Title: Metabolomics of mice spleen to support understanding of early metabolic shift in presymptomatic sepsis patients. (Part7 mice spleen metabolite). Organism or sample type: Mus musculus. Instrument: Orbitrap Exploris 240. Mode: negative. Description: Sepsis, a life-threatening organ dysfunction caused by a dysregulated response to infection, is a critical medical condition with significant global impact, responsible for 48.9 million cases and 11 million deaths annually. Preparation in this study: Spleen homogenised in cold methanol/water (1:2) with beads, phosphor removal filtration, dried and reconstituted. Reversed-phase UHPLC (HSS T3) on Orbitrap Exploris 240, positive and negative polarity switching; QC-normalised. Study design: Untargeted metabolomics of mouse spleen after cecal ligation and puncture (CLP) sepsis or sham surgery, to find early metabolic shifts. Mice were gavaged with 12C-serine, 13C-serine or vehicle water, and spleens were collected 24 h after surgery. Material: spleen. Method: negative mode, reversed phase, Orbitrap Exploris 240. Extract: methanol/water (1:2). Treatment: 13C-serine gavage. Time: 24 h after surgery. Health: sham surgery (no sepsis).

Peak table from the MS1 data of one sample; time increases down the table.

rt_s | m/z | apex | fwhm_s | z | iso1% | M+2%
285 | 199.899 | 7.9e4 | 23 | - | - | -
285 | 163.929 | 7.0e4 | 25 | - | - | -
285 | 210.885 | 6.6e4 | 25 | - | - | -
285 | 126.881 | 2.7e5 | 18 | - | - | -
285 | 128.878 | 1.8e5 | 26 | - | - | -
285 | 326.830 | 1.4e5 | 26 | - | - | -
286 | 231.099 | 2.1e5 | 3 | 1 | 12 | -
286 | 231.871 | 1.1e5 | 26 | - | - | -
286 | 153.900 | 8.3e4 | 26 | - | - | -
286 | 219.863 | 8.0e4 | 23 | - | - | -
286 | 301.131 | 6.0e4 | 3 | - | - | -
286 | 251.053 | 5.9e4 | 3 | - | - | -
286 | 199.072 | 4.7e4 | 3 | - | - | -
286 | 123.878 | 4.7e4 | 20 | - | - | -
286 | 339.941 | 4.4e4 | 3 | - | - | -
286 | 204.897 | 4.2e4 | 25 | - | - | -
286 | 169.907 | 3.6e4 | 25 | - | - | -
287 | 197.890 | 8.7e4 | 26 | - | - | -
287 | 209.834 | 7.6e4 | 15 | - | - | -
287 | 375.918 | 5.4e4 | 3 | - | - | -
287 | 228.846 | 4.8e4 | 13 | - | - | -
287 | 189.870 | 4.7e4 | 21 | - | - | -
287 | 242.852 | 4.1e4 | 17 | - | - | -
287 | 274.141 | 3.9e4 | 3 | - | - | -
287 | 212.882 | 4.4e4 | 25 | - | - | -
287 | 125.899 | 3.9e4 | 22 | - | - | -
287 | 98.907 | 3.7e4 | 27 | - | - | -
288 | 396.189 | 2.3e5 | 3 | 1 | 21 | -
288 | 511.793 | 1.1e5 | 27 | - | - | -
288 | 420.974 | 6.2e4 | 3 | - | - | -
288 | 244.130 | 4.8e4 | 3 | - | - | -
289 | 337.045 | 1.5e5 | 3 | - | - | -
289 | 465.787 | 8.5e4 | 26 | - | - | -
289 | 831.423 | 6.5e4 | 2 | - | - | -
289 | 453.786 | 6.4e4 | 27 | - | - | -
290 | 207.837 | 2.3e5 | 17 | - | - | -
290 | 886.465 | 1.2e5 | 3 | 1 | 43 | -
290 | 277.086 | 1.2e5 | 3 | - | - | -
290 | 382.173 | 9.0e4 | 3 | 1 | 17 | -
290 | 129.867 | 6.5e4 | 17 | - | - | -
290 | 402.236 | 5.9e4 | 3 | - | - | -
290 | 91.912 | 5.6e4 | 23 | - | - | -
290 | 213.873 | 5.1e4 | 19 | - | - | -
290 | 252.916 | 5.0e4 | 17 | - | - | -
290 | 275.918 | 4.5e4 | 22 | - | - | -
290 | 265.890 | 3.6e4 | 21 | - | - | -
291 | 205.840 | 2.3e5 | 17 | - | - | -
291 | 197.902 | 2.2e5 | 23 | - | - | -
291 | 161.850 | 9.4e4 | 17 | - | - | -
291 | 223.902 | 9.2e4 | 23 | - | - | -
291 | 656.715 | 5.6e4 | 15 | - | - | -
291 | 309.109 | 1.9e5 | 3 | - | - | -
291 | 187.873 | 6.8e4 | 20 | - | - | -
291 | 554.720 | 4.0e4 | 25 | 1 | 36 | -
293 | 888.444 | 1.0e5 | 3 | - | - | -
293 | 393.040 | 8.9e4 | 3 | - | - | -
293 | 429.016 | 6.9e4 | 3 | - | - | -
293 | 730.365 | 4.5e4 | 3 | - | - | -
293 | 239.903 | 2.3e5 | 54 | - | - | -
293 | 601.248 | 1.4e5 | 3 | - | - | -
293 | 123.902 | 1.1e5 | 23 | - | - | -
293 | 153.913 | 6.7e4 | 23 | - | - | -
293 | 133.907 | 6.6e4 | 26 | - | - | -
293 | 141.912 | 3.6e4 | 20 | - | - | -
294 | 163.847 | 8.9e4 | 21 | - | - | -
294 | 248.904 | 7.6e4 | 23 | - | - | -
294 | 148.879 | 5.5e4 | 20 | - | - | -
294 | 195.811 | 5.1e4 | 21 | - | - | -
294 | 484.790 | 4.6e4 | 21 | - | - | -
294 | 283.856 | 3.8e4 | 15 | - | - | -
294 | 199.805 | 3.7e4 | 15 | - | - | -
295 | 637.343 | 1.3e5 | 3 | - | - | -
295 | 197.808 | 6.9e4 | 17 | - | - | -
295 | 303.913 | 6.7e4 | 23 | - | - | -
295 | 315.204 | 4.9e4 | 3 | - | - | -
295 | 159.869 | 3.9e4 | 29 | - | - | -
295 | 353.929 | 1.2e5 | 3 | - | - | -
295 | 773.454 | 1.0e5 | 3 | - | - | -
295 | 358.047 | 4.9e4 | 3 | - | - | -
296 | 227.067 | 2.0e5 | 3 | - | - | -
296 | 351.932 | 1.9e5 | 3 | - | - | -
296 | 487.234 | 1.9e5 | 3 | 2 | 48 | -
296 | 263.044 | 1.2e5 | 3 | - | - | -
296 | 182.897 | 9.6e4 | 26 | - | - | -
296 | 92.920 | 6.7e4 | 26 | - | - | -
296 | 275.880 | 5.7e4 | 24 | - | - | -
297 | 518.248 | 2.4e5 | 3 | - | - | -
297 | 251.104 | 2.0e5 | 3 | - | - | -
297 | 616.298 | 1.9e5 | 3 | 1 | 27 | 34
297 | 396.026 | 8.2e4 | 3 | - | - | -
297 | 357.251 | 7.9e4 | 3 | - | - | -
297 | 385.997 | 6.6e4 | 3 | - | - | -
297 | 285.909 | 5.2e4 | 56 | - | - | -
297 | 180.900 | 2.8e5 | 26 | - | - | -
297 | 469.206 | 2.3e5 | 3 | 1 | 21 | -
297 | 420.225 | 8.0e4 | 3 | - | - | -
297 | 149.887 | 7.0e4 | 26 | - | - | -
297 | 238.875 | 7.0e4 | 20 | - | - | -
297 | 227.905 | 6.1e4 | 11 | - | - | -
297 | 297.827 | 4.6e4 | 19 | - | - | -
297 | 201.889 | 4.2e4 | 15 | - | - | -
297 | 229.902 | 4.0e4 | 13 | - | - | -
298 | 248.887 | 1.2e5 | 26 | - | - | -
299 | 723.933 | 5.8e4 | 3 | 2 | 93 | -
299 | 460.241 | 5.5e4 | 3 | - | - | -
299 | 371.981 | 2.6e5 | 3 | - | - | -
299 | 850.946 | 2.3e5 | 3 | 2 | 86 | -
299 | 361.953 | 1.9e5 | 2 | - | - | -
299 | 337.012 | 1.7e5 | 3 | - | - | -
299 | 326.984 | 1.3e5 | 3 | - | - | -
299 | 363.950 | 1.1e5 | 3 | - | - | -
299 | 373.978 | 8.6e4 | 3 | - | - | -
299 | 258.146 | 7.5e4 | 3 | - | - | -
299 | 524.284 | 5.1e4 | 3 | - | - | -
300 | 320.092 | 2.7e5 | 3 | - | - | -
300 | 289.104 | 1.6e5 | 3 | - | - | -
300 | 325.989 | 1.6e5 | 3 | - | - | -
300 | 338.015 | 1.2e5 | 3 | - | - | -
300 | 327.986 | 1.1e5 | 3 | - | - | -
300 | 334.081 | 1.1e5 | 2 | - | - | -
300 | 386.113 | 9.4e4 | 3 | - | - | -
300 | 300.042 | 6.5e4 | 3 | - | - | -
300 | 288.157 | 3.6e4 | 3 | - | - | -
301 | 496.242 | 2.8e5 | 3 | 1 | 27 | -
301 | 244.130 | 1.6e5 | 3 | - | - | -
301 | 261.109 | 6.2e4 | 3 | - | - | -
301 | 354.176 | 4.4e4 | 3 | - | - | -
301 | 226.901 | 4.0e4 | 3 | - | - | -
301 | 245.096 | 3.6e4 | 3 | - | - | -
302 | 358.047 | 5.0e4 | 2 | - | - | -
303 | 410.001 | 4.0e4 | 3 | - | - | -
303 | 348.018 | 3.6e4 | 4 | - | - | -
303 | 335.061 | 1.3e5 | 3 | 1 | 13 | -
303 | 305.047 | 1.2e5 | 3 | - | - | -
303 | 429.912 | 9.4e4 | 3 | - | - | -
303 | 270.084 | 8.5e4 | 3 | - | - | -
303 | 427.915 | 8.2e4 | 3 | - | - | -
303 | 588.066 | 7.6e4 | 3 | - | - | -
303 | 512.929 | 7.5e4 | 3 | - | - | -
303 | 366.998 | 7.2e4 | 3 | - | - | -
303 | 383.043 | 6.6e4 | 3 | - | - | -
303 | 395.931 | 5.7e4 | 3 | - | - | -
303 | 511.920 | 4.9e4 | 3 | - | - | -
303 | 414.945 | 4.9e4 | 3 | - | - | -
303 | 434.986 | 4.1e4 | 3 | - | - | -
303 | 466.923 | 3.7e4 | 3 | - | - | -
303 | 389.943 | 3.7e4 | 3 | - | - | -
303 | 480.991 | 3.7e4 | 3 | - | - | -
303 | 408.002 | 3.5e4 | 3 | - | - | -
304 | 469.954 | 3.9e4 | 3 | - | - | -
306 | 163.847 | 9.6e4 | 8 | - | - | -
306 | 627.167 | 9.4e4 | 3 | - | - | -
306 | 161.850 | 8.8e4 | 12 | - | - | -
306 | 272.162 | 8.7e4 | 3 | - | - | -
306 | 237.934 | 7.6e4 | 7 | - | - | -
306 | 227.905 | 6.8e4 | 6 | - | - | -
306 | 195.811 | 6.7e4 | 16 | - | - | -
306 | 288.120 | 4.8e4 | 3 | - | - | -
306 | 400.257 | 4.2e4 | 3 | - | - | -
306 | 267.099 | 2.0e5 | 3 | - | - | -
306 | 944.480 | 5.3e4 | 3 | - | - | -
306 | 415.231 | 4.7e4 | 4 | - | - | -
307 | 396.077 | 1.3e5 | 2 | - | - | -
307 | 427.007 | 8.7e4 | 3 | - | - | -
307 | 486.221 | 8.5e4 | 3 | - | - | -
307 | 406.949 | 7.2e4 | 3 | - | - | -
307 | 416.978 | 5.1e4 | 3 | - | - | -
308 | 330.167 | 2.5e5 | 3 | - | - | -
308 | 594.254 | 7.1e4 | 3 | - | - | -
308 | 332.032 | 5.5e4 | 3 | - | - | -
308 | 322.003 | 4.4e4 | 3 | - | - | -
308 | 143.865 | 3.5e4 | 5 | - | - | -
308 | 301.049 | 7.2e4 | 3 | - | - | -
308 | 300.042 | 6.7e4 | 3 | - | - | -
308 | 291.021 | 5.2e4 | 3 | - | - | -
308 | 290.013 | 4.8e4 | 3 | - | - | -
308 | 446.980 | 3.9e4 | 3 | - | - | -
309 | 207.837 | 2.1e5 | 12 | - | - | -
309 | 237.088 | 1.0e5 | 3 | - | - | -
309 | 385.257 | 8.7e4 | 2 | - | - | -
309 | 483.221 | 5.7e4 | 3 | - | - | -
309 | 332.146 | 4.5e4 | 3 | - | - | -
309 | 226.900 | 3.8e4 | 23 | - | - | -
310 | 376.066 | 1.5e5 | 3 | - | - | -
310 | 294.110 | 1.2e5 | 3 | - | - | -
310 | 209.834 | 7.6e4 | 16 | - | - | -
310 | 91.912 | 5.1e4 | 26 | - | - | -
310 | 303.913 | 5.1e4 | 17 | - | - | -
310 | 656.715 | 4.5e4 | 10 | - | - | -
310 | 531.279 | 1.9e5 | 3 | 1 | 25 | -
310 | 172.830 | 7.0e4 | 18 | - | - | -
310 | 465.211 | 5.7e4 | 4 | - | - | -
310 | 273.065 | 4.2e4 | 5 | - | - | -
311 | 255.822 | 9.4e4 | 16 | - | - | -
311 | 212.104 | 8.4e4 | 3 | - | - | -
311 | 257.819 | 7.9e4 | 18 | - | - | -
311 | 408.978 | 4.2e4 | 3 | - | - | -
311 | 320.146 | 3.7e4 | 3 | - | - | -
312 | 411.920 | 2.6e5 | 3 | - | - | -
312 | 413.917 | 2.4e5 | 3 | - | - | -
312 | 365.071 | 1.9e5 | 3 | - | - | -
312 | 398.950 | 1.0e5 | 3 | - | - | -
312 | 319.066 | 9.3e4 | 3 | - | - | -
312 | 453.960 | 7.4e4 | 3 | - | - | -
312 | 287.055 | 7.3e4 | 3 | - | - | -
312 | 288.157 | 7.1e4 | 2 | - | - | -
312 | 367.048 | 7.1e4 | 3 | - | - | -
312 | 666.358 | 5.1e4 | 3 | - | - | -
312 | 399.009 | 4.8e4 | 3 | - | - | -
312 | 463.989 | 4.7e4 | 3 | - | - | -
312 | 379.937 | 4.7e4 | 3 | - | - | -
312 | 409.078 | 3.9e4 | 3 | - | - | -
312 | 252.075 | 3.6e4 | 3 | - | - | -
312 | 457.194 | 3.7e4 | 3 | - | - | -
313 | 459.997 | 6.2e4 | 3 | - | - | -
314 | 553.238 | 9.4e4 | 3 | - | - | -
314 | 313.971 | 2.3e5 | 3 | - | - | -
314 | 287.034 | 1.4e5 | 3 | - | - | -
314 | 402.113 | 1.3e5 | 3 | - | - | -
314 | 308.125 | 1.1e5 | 3 | - | - | -
314 | 329.219 | 9.5e4 | 3 | - | - | -
314 | 324.097 | 8.4e4 | 3 | - | - | -
314 | 289.034 | 5.5e4 | 3 | - | - | -
314 | 255.096 | 3.9e4 | 2 | - | - | -
315 | 134.988 | 1.0e5 | 80 | - | - | -
315 | 742.321 | 8.6e4 | 3 | - | - | -
316 | 400.983 | 2.4e5 | 3 | 1 | 21 | 39
316 | 412.020 | 2.2e5 | 3 | - | - | -
316 | 390.954 | 1.9e5 | 3 | 1 | 16 | 65
316 | 302.066 | 1.6e5 | 3 | - | - | -
316 | 329.085 | 1.3e5 | 3 | - | - | -
316 | 334.077 | 1.1e5 | 3 | - | - | -
316 | 366.014 | 6.6e4 | 3 | - | - | -
316 | 426.931 | 6.5e4 | 3 | - | - | -
316 | 428.928 | 5.2e4 | 3 | - | - | -
316 | 511.945 | 4.4e4 | 3 | - | - | -
316 | 480.007 | 4.1e4 | 3 | - | - | -
316 | 281.114 | 1.8e5 | 3 | - | - | -
316 | 256.955 | 1.5e5 | 61 | - | - | -
316 | 210.950 | 5.9e4 | 50 | - | - | -
316 | 362.042 | 5.4e4 | 3 | - | - | -
316 | 343.199 | 4.0e4 | 4 | - | - | -
317 | 346.162 | 1.3e5 | 3 | - | - | -
317 | 228.960 | 4.1e4 | 29 | - | - | -
318 | 219.845 | 2.4e5 | 18 | - | - | -
318 | 221.842 | 1.6e5 | 18 | - | - | -
318 | 482.790 | 6.1e4 | 18 | - | - | -
318 | 375.968 | 5.8e4 | 3 | - | - | -
318 | 205.840 | 1.9e5 | 5 | - | - | -
318 | 344.183 | 1.1e5 | 3 | - | - | -
318 | 659.301 | 8.2e4 | 3 | - | - | -
318 | 233.097 | 7.2e4 | 3 | - | - | -
318 | 396.026 | 5.0e4 | 3 | - | - | -
318 | 169.925 | 4.5e4 | 4 | - | - | -
319 | 315.065 | 2.0e5 | 3 | - | - | -
319 | 520.176 | 1.7e5 | 3 | - | - | -
319 | 305.036 | 1.3e5 | 3 | - | - | -
319 | 314.057 | 1.1e5 | 3 | - | - | -
319 | 460.995 | 9.9e4 | 3 | - | - | -
319 | 304.028 | 8.5e4 | 3 | - | - | -
319 | 317.065 | 8.2e4 | 3 | - | - | -
319 | 377.979 | 6.4e4 | 3 | - | - | -
319 | 331.109 | 6.3e4 | 3 | - | - | -
319 | 373.040 | 6.3e4 | 2 | - | - | -
319 | 283.128 | 6.0e4 | 3 | - | - | -
319 | 363.011 | 4.8e4 | 3 | - | - | -
319 | 418.021 | 4.5e4 | 3 | - | - | -
319 | 450.966 | 4.5e4 | 4 | - | - | -
319 | 375.982 | 4.3e4 | 3 | - | - | -
319 | 383.052 | 4.2e4 | 3 | - | - | -
319 | 307.033 | 4.0e4 | 3 | - | - | -
320 | 341.013 | 1.4e5 | 3 | - | - | -
320 | 558.271 | 1.3e5 | 3 | 2 | 52 | -
320 | 343.010 | 1.0e5 | 3 | - | - | -
320 | 349.120 | 4.3e4 | 3 | - | - | -
320 | 365.135 | 3.8e4 | 3 | - | - | -
320 | 328.152 | 2.1e5 | 4 | 1 | 20 | -
320 | 332.147 | 5.7e4 | 3 | - | - | -
320 | 213.088 | 3.9e4 | 3 | - | - | -
321 | 283.068 | 2.3e5 | 3 | - | - | -
321 | 444.002 | 2.3e5 | 3 | - | - | -
321 | 373.173 | 2.3e5 | 3 | - | - | -
321 | 469.949 | 2.0e5 | 2 | - | - | -
321 | 309.109 | 2.0e5 | 3 | - | - | -
321 | 589.932 | 1.5e5 | 3 | - | - | -
321 | 295.094 | 1.4e5 | 3 | - | - | -
321 | 433.973 | 1.4e5 | 3 | - | - | -
321 | 414.272 | 1.4e5 | 3 | - | - | -
321 | 506.915 | 9.5e4 | 3 | - | - | -
321 | 357.214 | 8.4e4 | 3 | - | - | -
321 | 412.064 | 8.2e4 | 3 | - | - | -
321 | 484.937 | 6.5e4 | 3 | - | - | -
321 | 435.970 | 5.3e4 | 3 | - | - | -
321 | 511.989 | 4.9e4 | 2 | - | - | -
321 | 538.982 | 4.6e4 | 2 | - | - | -
321 | 496.966 | 4.5e4 | 3 | - | - | -
322 | 470.938 | 2.1e5 | 3 | - | - | -
322 | 437.053 | 1.3e5 | 3 | - | - | -
322 | 480.967 | 1.1e5 | 3 | - | - | -
322 | 504.918 | 9.8e4 | 3 | - | - | -
322 | 427.024 | 9.5e4 | 2 | - | - | -
322 | 460.045 | 9.2e4 | 3 | - | - | -
322 | 392.055 | 8.2e4 | 3 | - | - | -
322 | 289.104 | 7.4e4 | 3 | - | - | -
322 | 394.056 | 4.8e4 | 2 | - | - | -
322 | 416.847 | 4.4e4 | 26 | - | - | -
322 | 532.264 | 1.2e5 | 3 | - | - | -
322 | 511.219 | 1.2e5 | 3 | - | - | -
322 | 578.270 | 7.4e4 | 3 | - | - | -
322 | 350.183 | 7.1e4 | 3 | - | - | -
322 | 159.916 | 5.0e4 | 14 | - | - | -
322 | 250.884 | 4.4e4 | 14 | - | - | -
323 | 128.878 | 1.8e5 | 20 | - | - | -
323 | 380.082 | 1.7e5 | 3 | - | - | -
323 | 312.095 | 1.4e5 | 3 | - | - | -
323 | 193.877 | 9.7e4 | 20 | - | - | -
323 | 258.916 | 8.7e4 | 15 | - | - | -
323 | 390.955 | 8.0e4 | 3 | - | - | -
323 | 207.919 | 7.7e4 | 15 | - | - | -
323 | 308.864 | 7.6e4 | 18 | - | - | -
323 | 400.983 | 6.8e4 | 3 | - | - | -
323 | 163.929 | 6.6e4 | 26 | - | - | -
323 | 411.012 | 5.6e4 | 3 | - | - | -
323 | 301.131 | 5.6e4 | 3 | - | - | -
323 | 204.897 | 4.7e4 | 15 | - | - | -
324 | 172.868 | 1.8e5 | 19 | - | - | -
324 | 182.897 | 1.1e5 | 27 | - | - | -
324 | 138.907 | 1.1e5 | 27 | - | - | -
324 | 338.859 | 8.0e4 | 28 | - | - | -
324 | 149.887 | 7.7e4 | 21 | - | - | -
324 | 522.753 | 6.9e4 | 3 | 2 | 56 | -
324 | 316.801 | 5.4e4 | 10 | - | - | -
324 | 346.162 | 1.8e5 | 3 | - | - | -
324 | 326.830 | 1.6e5 | 15 | 1 | 12 | 47
324 | 183.848 | 1.5e5 | 28 | - | - | -
324 | 240.855 | 6.7e4 | 27 | - | - | -
324 | 133.907 | 6.3e4 | 22 | - | - | -
324 | 141.868 | 5.1e4 | 9 | - | - | -
324 | 515.248 | 4.6e4 | 3 | - | - | -
324 | 228.846 | 4.3e4 | 8 | - | - | -
324 | 246.965 | 4.1e4 | 9 | - | - | -
324 | 521.774 | 4.0e4 | 9 | - | - | -
324 | 185.884 | 3.7e4 | 60 | - | - | -
325 | 207.837 | 2.4e5 | 8 | - | - | -
325 | 205.840 | 2.2e5 | 9 | - | - | -
325 | 211.918 | 1.9e5 | 27 | - | - | -
325 | 283.068 | 1.1e5 | 3 | - | - | -
325 | 123.902 | 1.0e5 | 27 | - | - | -
325 | 163.847 | 9.5e4 | 5 | - | - | -
325 | 219.863 | 8.2e4 | 9 | - | - | -
325 | 197.808 | 8.0e4 | 8 | - | - | -
325 | 209.834 | 7.0e4 | 8 | - | - | -
325 | 213.915 | 6.9e4 | 9 | - | - | -
325 | 201.889 | 6.8e4 | 8 | - | - | -
325 | 129.867 | 6.8e4 | 11 | - | - | -
325 | 248.904 | 6.1e4 | 27 | - | - | -
325 | 187.873 | 6.0e4 | 9 | - | - | -
325 | 293.885 | 5.5e4 | 6 | - | - | -
325 | 203.886 | 3.8e4 | 8 | - | - | -
325 | 404.846 | 3.7e4 | 9 | - | - | -
325 | 179.981 | 3.6e4 | 77 | - | - | -
326 | 167.928 | 1.1e5 | 11 | - | - | -
326 | 248.887 | 1.0e5 | 19 | - | - | -
326 | 161.850 | 9.9e4 | 5 | - | - | -
326 | 238.875 | 7.2e4 | 11 | - | - | -
326 | 243.890 | 4.8e4 | 11 | - | - | -
326 | 233.861 | 3.7e4 | 8 | - | - | -
326 | 289.934 | 3.5e4 | 9 | - | - | -
326 | 459.930 | 1.6e5 | 3 | - | - | -
326 | 469.959 | 1.1e5 | 3 | - | - | -
326 | 479.988 | 1.1e5 | 3 | - | - | -
326 | 461.927 | 9.9e4 | 3 | - | - | -
326 | 389.984 | 9.0e4 | 3 | - | - | -
326 | 465.787 | 7.3e4 | 28 | - | - | -
326 | 400.013 | 7.2e4 | 3 | - | - | -
326 | 410.042 | 7.0e4 | 3 | - | - | -
326 | 581.270 | 4.5e4 | 3 | - | - | -
326 | 234.924 | 3.8e4 | 19 | - | - | -
326 | 472.834 | 3.7e4 | 11 | - | - | -
327 | 374.959 | 2.5e5 | 3 | 1 | 12 | 67
327 | 745.375 | 1.5e5 | 3 | 1 | 36 | -
327 | 696.297 | 5.3e4 | 3 | - | - | -
327 | 210.885 | 4.9e4 | 8 | - | - | -
327 | 267.848 | 4.2e4 | 26 | - | - | -
328 | 336.157 | 2.5e5 | 3 | - | - | -
328 | 296.100 | 1.9e5 | 3 | - | - | -
328 | 443.262 | 1.8e5 | 3 | - | - | -
328 | 489.268 | 1.5e5 | 3 | - | - | -
328 | 479.239 | 7.1e4 | 3 | - | - | -
328 | 286.071 | 6.6e4 | 3 | - | - | -
328 | 410.936 | 5.4e4 | 3 | - | - | -
328 | 316.188 | 5.0e4 | 7 | - | - | -
328 | 478.948 | 4.9e4 | 3 | - | - | -
328 | 471.050 | 4.3e4 | 3 | - | - | -
328 | 673.353 | 4.2e4 | 3 | - | - | -
328 | 481.079 | 4.0e4 | 3 | - | - | -
328 | 170.871 | 2.7e5 | 15 | - | - | -
328 | 187.861 | 1.8e5 | 27 | - | - | -
328 | 379.023 | 1.4e5 | 3 | - | - | -
328 | 189.858 | 1.1e5 | 28 | - | - | -
